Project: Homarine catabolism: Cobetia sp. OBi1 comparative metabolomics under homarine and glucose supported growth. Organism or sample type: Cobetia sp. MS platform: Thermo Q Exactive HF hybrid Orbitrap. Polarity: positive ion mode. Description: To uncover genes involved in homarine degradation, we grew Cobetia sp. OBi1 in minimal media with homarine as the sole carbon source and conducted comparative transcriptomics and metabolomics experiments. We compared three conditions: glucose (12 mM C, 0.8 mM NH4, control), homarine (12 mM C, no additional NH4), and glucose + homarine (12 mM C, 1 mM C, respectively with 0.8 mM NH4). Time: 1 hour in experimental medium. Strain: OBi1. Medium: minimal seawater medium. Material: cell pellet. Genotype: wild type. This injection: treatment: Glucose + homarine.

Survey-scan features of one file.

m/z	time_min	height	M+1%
312.041	5.04	2.0e4	-
399.109	5.04	1.4e4	-
148.112	5.04	1.1e4	-
526.432	5.04	8.9e3	-
149.060	5.05	2.2e4	-
123.081	5.05	1.3e4	-
272.259	5.05	1.1e4	-
413.988	5.07	3.0e4	-
397.974	5.07	2.1e4	-
114.066	5.07	1.4e4	-
101.108	5.07	1.3e4	-
132.056	5.07	1.3e4	-
291.272	5.07	1.1e4	-
124.087	5.09	5.9e4	-
420.332	5.09	3.5e4	-
250.051	5.09	2.8e4	-
258.117	5.09	1.8e4	-
388.212	5.09	1.6e4	-
681.483	5.09	1.4e4	-
423.183	5.09	1.2e4	-
123.040	5.09	1.1e4	-
127.125	5.10	1.7e4	-
370.963	5.10	1.5e4	-
96.056	5.12	2.9e4	-
79.042	5.12	2.4e4	-
261.121	5.12	2.0e4	-
186.185	5.12	1.9e4	-
112.062	5.13	4.7e4	-
384.978	5.13	4.0e4	-
400.992	5.13	3.6e4	-
131.163	5.13	2.1e4	-
115.087	5.13	1.5e4	-
60.058	5.16	5.0e4	-
398.994	5.20	7.7e4	-
93.045	5.20	3.6e4	-
79.042	5.21	9.5e4	-
410.137	5.21	6.7e4	-
69.045	5.21	5.0e4	-
84.058	5.26	9.4e4	-
91.030	5.27	6.6e4	-
290.269	5.27	5.5e4	-
571.181	5.36	7.4e4	-
74.061	5.56	9.3e4	-
96.072	5.75	9.7e4	-
88.113	5.84	9.5e4	-
116.047	5.97	6.7e4	-
405.151	5.98	6.9e4	-
200.133	6.01	7.3e4	-
163.133	6.04	8.4e4	-
227.066	6.06	5.7e4	-
227.071	6.07	5.9e4	-
398.994	6.09	9.6e4	-
111.064	6.09	3.1e4	-
420.332	6.10	2.7e4	-
237.911	6.12	4.3e4	-
105.045	6.12	3.4e4	-
98.072	6.14	7.4e4	-
69.045	6.14	3.9e4	-
384.978	6.14	3.8e4	-
120.081	6.14	3.3e4	-
109.076	6.14	2.7e4	-
106.065	6.14	2.3e4	-
492.324	6.15	3.2e4	-
680.480	6.15	2.2e4	-
120.056	6.15	1.7e4	-
137.933	6.17	3.9e4	-
324.077	6.17	3.5e4	-
708.511	6.17	3.1e4	-
73.040	6.17	2.7e4	-
202.180	6.17	2.7e4	-
397.974	6.17	2.4e4	-
147.984	6.18	4.0e4	-
357.967	6.18	2.8e4	-
133.064	6.20	2.9e4	-
430.036	6.20	1.8e4	-
140.056	6.20	1.7e4	-
94.053	6.20	1.6e4	-
204.044	6.23	5.7e4	-
297.050	6.23	4.2e4	-
125.082	6.23	2.2e4	-
187.108	6.23	2.2e4	-
257.153	6.23	1.9e4	-
145.979	6.23	1.6e4	-
318.300	6.23	1.5e4	-
269.035	6.24	6.8e4	-
272.970	6.24	5.8e4	-
277.199	6.24	3.2e4	-
97.065	6.24	2.6e4	-
383.114	6.24	2.3e4	-
193.095	6.24	2.0e4	-
432.238	6.24	1.9e4	-
252.940	6.24	1.9e4	-
436.342	6.24	1.6e4	-
212.212	6.24	1.4e4	-
123.081	6.24	1.2e4	-
98.060	6.26	1.1e4	-
112.076	6.28	8.0e4	-
85.051	6.28	8.6e3	-
184.181	6.29	4.8e4	-
240.142	6.29	2.2e4	-
156.102	6.29	1.6e4	-
188.958	6.29	1.6e4	-
115.095	6.29	1.5e4	-
288.944	6.29	1.5e4	-
297.131	6.29	1.4e4	-
220.170	6.29	1.2e4	-
114.066	6.29	1.1e4	-
336.326	6.29	1.1e4	-
107.071	6.29	1.0e4	-
447.347	6.29	9.9e3	-
290.269	6.31	5.3e4	-
251.991	6.31	2.1e4	-
244.264	6.31	1.9e4	-
104.037	6.31	1.8e4	-
176.139	6.31	1.5e4	-
140.081	6.31	1.4e4	-
124.112	6.31	1.3e4	-
443.032	6.31	1.2e4	-
388.211	6.31	1.2e4	-
332.186	6.31	1.2e4	-
186.185	6.31	1.1e4	-
354.940	6.31	8.9e3	-
335.978	6.32	1.9e4	-
302.305	6.32	1.7e4	-
193.134	6.32	1.6e4	-
171.138	6.32	1.5e4	-
288.253	6.32	1.4e4	-
138.010	6.32	1.4e4	-
122.097	6.34	8.7e4	-
88.051	6.34	3.0e4	-
170.118	6.34	2.4e4	-
144.081	6.34	1.2e4	-
125.071	6.36	7.9e4	-
172.152	6.36	1.8e4	-
294.952	6.36	1.5e4	-
552.871	6.36	1.3e4	-
149.014	6.37	8.5e4	-
354.099	6.37	7.1e4	-
210.135	6.37	2.7e4	-
160.031	6.37	2.1e4	-
236.916	6.37	1.6e4	-
241.060	6.37	1.3e4	-
163.075	6.37	1.1e4	-
135.102	6.37	1.1e4	-
90.111	6.37	9.0e3	-
275.278	6.39	2.2e4	-
186.196	6.39	1.7e4	-
147.080	6.39	1.4e4	-
445.165	6.39	1.1e4	-
360.180	6.39	1.1e4	-
116.047	6.39	1.0e4	-
183.107	6.40	3.8e4	-
224.114	6.40	3.1e4	-
339.921	6.40	1.3e4	-
115.076	6.40	1.2e4	-
217.118	6.40	1.2e4	-
411.989	6.42	6.3e4	-
313.996	6.42	5.2e4	-
78.035	6.42	3.2e4	-
383.400	6.42	3.0e4	-
295.066	6.42	2.1e4	-
148.112	6.42	2.0e4	-
94.053	6.42	1.4e4	-
286.213	6.42	1.3e4	-
121.101	6.42	1.1e4	-
68.050	6.42	1.0e4	-
493.327	6.42	9.3e3	-
442.869	6.42	9.3e3	-
469.939	6.42	8.9e3	-
338.056	6.43	3.2e4	-
195.099	6.43	2.3e4	-
119.035	6.43	1.8e4	-
185.165	6.43	1.7e4	-
78.956	6.43	1.4e4	-
144.065	6.43	1.3e4	-
136.022	6.43	1.2e4	-
134.096	6.43	1.1e4	-
124.087	6.45	7.0e4	-
202.144	6.45	9.5e3	-
240.109	6.47	6.7e4	-
230.248	6.47	6.2e4	17
175.002	6.47	4.8e4	-
198.099	6.47	3.4e4	-
250.941	6.47	2.5e4	-
123.081	6.47	2.3e4	-
386.976	6.47	1.7e4	-
140.082	6.47	1.6e4	-
415.211	6.47	1.4e4	-
113.046	6.47	1.3e4	-
399.971	6.47	1.2e4	-
681.483	6.47	1.2e4	-
332.186	6.47	1.0e4	-
209.013	6.47	9.9e3	-
123.100	6.47	8.9e3	-
148.097	6.48	7.7e4	-
200.054	6.48	2.4e4	-
127.087	6.48	2.3e4	-
256.166	6.48	1.6e4	-
154.134	6.48	1.6e4	-
93.022	6.48	1.5e4	-
202.217	6.48	1.5e4	-
115.087	6.48	1.5e4	-
181.010	6.48	1.4e4	-
392.288	6.48	1.4e4	-
154.072	6.48	1.3e4	-
198.113	6.48	1.3e4	-
156.138	6.48	1.3e4	-
109.102	6.48	1.2e4	-
526.432	6.48	1.2e4	-
536.166	6.48	1.1e4	-
155.118	6.48	1.1e4	-
107.045	6.48	9.9e3	-
114.105	6.48	8.4e3	-
138.176	6.50	1.6e4	-
313.176	6.50	1.6e4	-
118.123	6.51	7.8e4	-
128.071	6.51	1.7e4	-
183.101	6.51	1.4e4	-
429.016	6.51	1.4e4	-
243.207	6.51	1.2e4	-
244.191	6.51	9.7e3	-
117.102	6.53	1.4e4	-
78.035	6.56	2.6e4	-
116.127	6.56	2.2e4	-
189.020	6.56	1.2e4	-
438.379	6.56	1.1e4	-
101.108	6.56	8.6e3	-
364.136	6.58	2.5e4	-
141.062	6.58	1.5e4	-
198.149	6.58	1.3e4	-
126.103	6.59	9.4e3	-
130.966	6.61	2.2e4	-
226.180	6.61	1.4e4	-
354.940	6.61	1.3e4	-
187.108	6.61	1.3e4	-
129.066	6.61	1.3e4	-
138.474	6.61	1.1e4	-
236.916	6.61	9.3e3	-
112.087	6.63	4.5e4	-
147.055	6.63	3.9e4	-
93.041	6.63	2.6e4	-
123.081	6.63	1.8e4	-
428.276	6.63	1.1e4	-
198.113	6.63	9.1e3	-
339.264	6.64	5.2e4	-
315.301	6.64	2.0e4	-
188.128	6.64	1.5e4	-
132.965	6.64	1.4e4	-
291.272	6.64	1.3e4	-
163.075	6.64	1.3e4	-
98.985	6.64	1.2e4	-
144.066	6.64	1.2e4	-
138.205	6.64	1.1e4	-
188.958	6.64	1.1e4	-
176.011	6.64	1.0e4	-
260.151	6.64	9.7e3	-
400.244	6.64	9.3e3	-
334.222	6.64	7.4e3	-
103.956	6.66	3.0e4	-
138.478	6.66	2.9e4	-
170.100	6.66	2.0e4	-
365.146	6.66	1.7e4	-
226.211	6.66	1.4e4	-
181.014	6.66	1.2e4	-
111.081	6.66	1.2e4	-
330.264	6.66	1.1e4	-
194.998	6.66	1.0e4	-
447.347	6.67	1.4e4	-
150.112	6.67	1.2e4	-
168.123	6.67	1.1e4	-
158.137	6.67	1.1e4	-
310.045	6.67	1.0e4	-
145.097	6.67	1.0e4	-
229.199	6.67	1.0e4	-
493.327	6.67	7.9e3	-
312.910	6.67	7.8e3	-
316.285	6.69	1.0e4	-
227.067	6.69	9.8e3	-
107.045	6.69	9.4e3	-
101.060	6.69	7.7e3	-
119.084	6.69	7.4e3	-
250.080	6.71	8.4e4	-
140.062	6.71	5.1e4	-
78.035	6.71	1.5e4	-
187.144	6.71	1.3e4	-
384.403	6.71	1.3e4	-
95.050	6.71	1.2e4	-
160.133	6.71	1.2e4	-
262.238	6.71	1.1e4	-
209.013	6.71	9.7e3	-
220.170	6.71	9.3e3	-
144.081	6.71	9.1e3	-
244.118	6.71	8.3e3	-
286.151	6.72	3.6e4	-
82.066	6.72	1.1e4	-
146.081	6.72	8.3e3	-
85.051	6.72	7.8e3	-
394.353	6.74	8.4e3	-
85.040	6.74	8.3e3	-
456.192	6.76	1.8e4	-
94.040	6.76	1.2e4	-
121.040	6.76	7.5e3	-
123.100	6.76	7.3e3	-
179.064	6.77	1.1e4	-
266.054	6.77	1.0e4	-
318.028	6.77	9.1e3	-
117.139	6.77	7.4e3	-
144.102	6.79	7.6e4	-
229.101	6.79	3.6e4	-
113.048	6.79	2.3e4	-
142.123	6.79	1.7e4	-
150.091	6.81	9.4e3	-
186.185	6.82	1.0e4	-
120.065	6.84	8.0e3	-
482.405	6.84	7.9e3	-
105.069	6.84	7.5e3	-
115.076	6.86	9.9e3	-
174.185	6.86	8.1e3	-
118.052	6.88	5.2e4	-
339.141	6.88	2.4e4	-
211.108	6.88	9.0e3	-
180.102	6.88	8.7e3	-
140.986	6.88	8.5e3	-
122.060	6.88	7.8e3	-
147.080	6.89	1.5e4	-
90.111	6.89	1.1e4	-
144.080	6.89	9.0e3	-
354.940	6.89	8.8e3	-
155.081	6.91	1.2e4	-
89.071	6.93	1.6e4	-
117.066	6.93	1.1e4	-
129.077	6.93	7.8e3	-
76.076	6.94	3.7e4	-
152.054	6.94	3.3e4	-
172.977	6.96	1.8e4	-
136.022	6.96	1.2e4	-
80.948	6.98	1.0e4	-
171.085	6.99	4.4e4	-
276.108	6.99	3.2e4	-
133.134	6.99	2.5e4	-
158.081	6.99	1.1e4	-
403.058	6.99	9.9e3	-
288.253	6.99	9.8e3	-
260.151	6.99	9.3e3	-
116.720	6.99	8.9e3	-
108.058	7.01	9.7e3	-
151.087	7.01	7.5e3	-
216.098	7.03	3.1e4	-
123.092	7.03	2.1e4	-
194.022	7.03	1.4e4	-
107.072	7.04	5.6e4	-
104.053	7.04	4.5e4	-
94.046	7.04	1.6e4	-
99.025	7.04	1.1e4	-
134.033	7.06	3.7e4	-
102.055	7.06	3.3e4	-
142.080	7.06	1.9e4	-
128.107	7.06	8.6e3	-
160.097	7.06	8.1e3	-
95.050	7.06	7.8e3	-
388.212	7.06	7.4e3	-
232.092	7.08	3.6e4	-
156.150	7.08	2.7e4	-
185.128	7.08	1.5e4	-
445.165	7.08	1.4e4	-
181.097	7.08	1.3e4	-
172.152	7.08	1.1e4	-
98.097	7.09	8.3e4	-
316.100	7.09	4.1e4	-
99.038	7.09	3.7e4	-
155.004	7.09	1.9e4	-
180.057	7.09	1.5e4	-
71.050	7.09	1.2e4	-
90.046	7.09	1.1e4	-
474.894	7.09	1.0e4	-
140.057	7.09	9.5e3	-
175.102	7.11	6.7e4	-
158.165	7.11	4.7e4	-
116.045	7.11	2.9e4	-
105.954	7.11	1.7e4	-
168.065	7.11	1.6e4	-
162.106	7.11	1.5e4	-
220.112	7.11	1.4e4	-
154.077	7.11	1.3e4	-
493.327	7.11	1.0e4	-
399.972	7.11	8.6e3	-
250.051	7.13	4.3e4	-
128.954	7.13	3.0e4	-
114.075	7.13	2.4e4	-
137.107	7.13	1.7e4	-
129.139	7.13	1.6e4	-
124.076	7.13	1.4e4	-
98.060	7.13	1.2e4	-
168.123	7.13	1.1e4	-
244.118	7.13	7.8e3	-
329.280	7.14	2.4e4	-
193.095	7.14	2.1e4	-
128.046	7.14	1.6e4	-
161.012	7.14	1.5e4	-
164.057	7.14	1.1e4	-
